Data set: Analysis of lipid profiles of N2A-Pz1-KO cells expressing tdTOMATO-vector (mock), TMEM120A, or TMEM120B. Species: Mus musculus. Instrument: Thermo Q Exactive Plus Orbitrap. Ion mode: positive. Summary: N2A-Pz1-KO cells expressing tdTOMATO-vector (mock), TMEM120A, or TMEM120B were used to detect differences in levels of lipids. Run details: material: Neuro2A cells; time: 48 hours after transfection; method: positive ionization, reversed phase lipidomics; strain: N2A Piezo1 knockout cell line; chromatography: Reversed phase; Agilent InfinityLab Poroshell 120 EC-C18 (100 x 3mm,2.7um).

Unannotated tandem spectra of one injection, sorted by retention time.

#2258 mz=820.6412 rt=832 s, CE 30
60.082 = 2;
86.097 = 8;
125.000 = 4;
184.073 = 100;
760.299 = 4;
820.639 = 6

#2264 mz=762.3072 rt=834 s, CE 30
57.071 = 3;
62.024 = 6;
71.086 = 2;
86.097 = 10;
87.100 = 2;
125.000 = 4;
184.073 = 100;
185.077 = 24;
186.077 = 10;
315.308 = 6;
316.311 = 7;
762.307 = 20

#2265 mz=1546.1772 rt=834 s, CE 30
125.000 = 5;
184.073 = 100;
760.584 = 13;
786.600 = 13;
1546.178 = 18

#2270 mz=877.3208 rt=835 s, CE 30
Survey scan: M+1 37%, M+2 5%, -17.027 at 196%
62.024 = 21;
71.086 = 7;
74.024 = 4;
85.102 = 4;
104.071 = 3;
314.305 = 44;
608.011 = 3;
860.294 = 100

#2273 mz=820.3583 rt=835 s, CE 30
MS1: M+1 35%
86.097 = 8;
125.000 = 3;
184.073 = 100;
760.299 = 4

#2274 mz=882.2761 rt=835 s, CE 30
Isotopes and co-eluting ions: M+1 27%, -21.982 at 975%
81.070 = 8;
97.038 = 16;
243.088 = 7;
605.547 = 15;
859.206 = 8;
882.274 = 100

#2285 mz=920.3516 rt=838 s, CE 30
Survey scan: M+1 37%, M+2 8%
71.086 = 8;
74.024 = 4;
85.102 = 3;
95.086 = 4;
97.033 = 8;
97.040 = 10;
142.958 = 3;
184.073 = 4;
202.045 = 3;
314.305 = 36;
468.893 = 3;
735.626 = 14;
783.455 = 3;
860.295 = 100

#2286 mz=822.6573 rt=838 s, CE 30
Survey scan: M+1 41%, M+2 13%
86.097 = 8;
125.000 = 4;
184.073 = 100;
822.658 = 6

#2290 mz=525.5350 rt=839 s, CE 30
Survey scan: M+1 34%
62.061 = 2;
212.237 = 3;
230.247 = 100;
525.535 = 11

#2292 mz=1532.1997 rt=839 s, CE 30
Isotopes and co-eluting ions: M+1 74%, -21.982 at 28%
125.000 = 5;
184.073 = 100;
185.077 = 6;
746.605 = 8;
747.608 = 8;
786.600 = 4;
787.603 = 5

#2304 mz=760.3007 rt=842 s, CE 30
57.071 = 6;
62.024 = 10;
71.086 = 3;
74.024 = 2;
86.097 = 9;
125.000 = 4;
184.073 = 100;
314.305 = 17;
760.300 = 28

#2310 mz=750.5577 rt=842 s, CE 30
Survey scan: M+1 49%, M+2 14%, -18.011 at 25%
88.113 = 100;
184.073 = 3

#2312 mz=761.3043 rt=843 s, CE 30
57.071 = 4;
60.082 = 2;
62.024 = 6;
71.086 = 2;
86.097 = 8;
125.000 = 4;
184.073 = 100;
185.077 = 14;
314.305 = 5;
315.308 = 9;
761.304 = 17

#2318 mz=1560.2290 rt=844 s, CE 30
125.000 = 5;
184.073 = 100;
746.604 = 3;
772.620 = 14;
788.615 = 8;
1560.228 = 16

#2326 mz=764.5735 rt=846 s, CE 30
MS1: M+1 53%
60.082 = 5;
102.128 = 100;
184.073 = 13;
185.077 = 3

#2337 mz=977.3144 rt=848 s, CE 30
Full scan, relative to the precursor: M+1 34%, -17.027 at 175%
71.086 = 5;
74.024 = 4;
85.102 = 3;
104.071 = 2;
314.305 = 39;
708.005 = 3;
960.287 = 100

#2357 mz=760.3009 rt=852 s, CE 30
57.071 = 4;
62.024 = 6;
71.086 = 2;
86.097 = 9;
125.000 = 4;
184.073 = 100;
314.305 = 9;
760.300 = 15

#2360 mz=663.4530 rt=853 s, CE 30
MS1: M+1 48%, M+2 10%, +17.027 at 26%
55.030 = 5;
57.071 = 10;
97.036 = 3;
327.078 = 13;
383.140 = 35;
439.203 = 58;
495.265 = 100;
551.328 = 42;
607.390 = 28;
663.452 = 8

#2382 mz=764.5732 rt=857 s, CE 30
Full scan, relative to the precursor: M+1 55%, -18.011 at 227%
60.082 = 5;
102.128 = 100;
184.073 = 9;
185.077 = 2

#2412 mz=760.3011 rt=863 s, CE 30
57.071 = 4;
62.024 = 5;
71.086 = 3;
86.097 = 9;
125.000 = 3;
184.073 = 100;
314.305 = 12;
760.300 = 15

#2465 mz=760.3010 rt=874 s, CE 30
57.071 = 4;
62.024 = 6;
71.086 = 3;
86.097 = 8;
125.000 = 3;
184.073 = 100;
314.305 = 11;
619.599 = 3;
760.300 = 16

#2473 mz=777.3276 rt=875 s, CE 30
86.097 = 8;
125.000 = 3;
184.073 = 100;
185.077 = 14;
314.305 = 3;
760.299 = 4

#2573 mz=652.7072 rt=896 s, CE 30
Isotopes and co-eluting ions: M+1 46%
88.113 = 100;
102.128 = 2

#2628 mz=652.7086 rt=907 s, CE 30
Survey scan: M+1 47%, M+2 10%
88.113 = 100;
264.268 = 7;
265.271 = 11;
266.275 = 4;
634.654 = 6

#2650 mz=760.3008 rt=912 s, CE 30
57.071 = 6;
62.024 = 7;
71.086 = 4;
85.102 = 2;
86.097 = 8;
125.000 = 4;
184.073 = 100;
314.305 = 12;
619.602 = 4;
760.300 = 16

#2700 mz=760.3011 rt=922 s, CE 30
57.071 = 6;
62.024 = 7;
71.086 = 3;
85.102 = 3;
86.097 = 8;
125.000 = 3;
184.073 = 100;
314.305 = 13;
619.599 = 3;
760.300 = 13

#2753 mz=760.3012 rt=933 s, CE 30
57.071 = 6;
60.081 = 2;
62.024 = 8;
71.086 = 4;
85.102 = 3;
86.097 = 7;
97.036 = 3;
125.000 = 4;
184.073 = 100;
314.305 = 16;
619.604 = 3;
760.300 = 24

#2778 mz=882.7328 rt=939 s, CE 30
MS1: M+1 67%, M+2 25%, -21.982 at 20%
88.113 = 100

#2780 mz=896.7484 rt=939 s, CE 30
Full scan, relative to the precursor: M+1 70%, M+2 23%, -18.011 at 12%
88.113 = 4;
95.086 = 2;
97.038 = 5;
102.128 = 100;
146.982 = 3;
184.073 = 8;
207.998 = 4;
577.518 = 3;
579.535 = 3

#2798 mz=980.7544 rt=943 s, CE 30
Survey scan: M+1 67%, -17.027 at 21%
81.070 = 3;
86.097 = 8;
107.086 = 2;
109.065 = 5;
125.000 = 4;
146.982 = 2;
165.127 = 14;
184.073 = 73;
235.169 = 5;
291.231 = 100;
329.247 = 2;
347.258 = 14;
655.491 = 25;
963.732 = 9
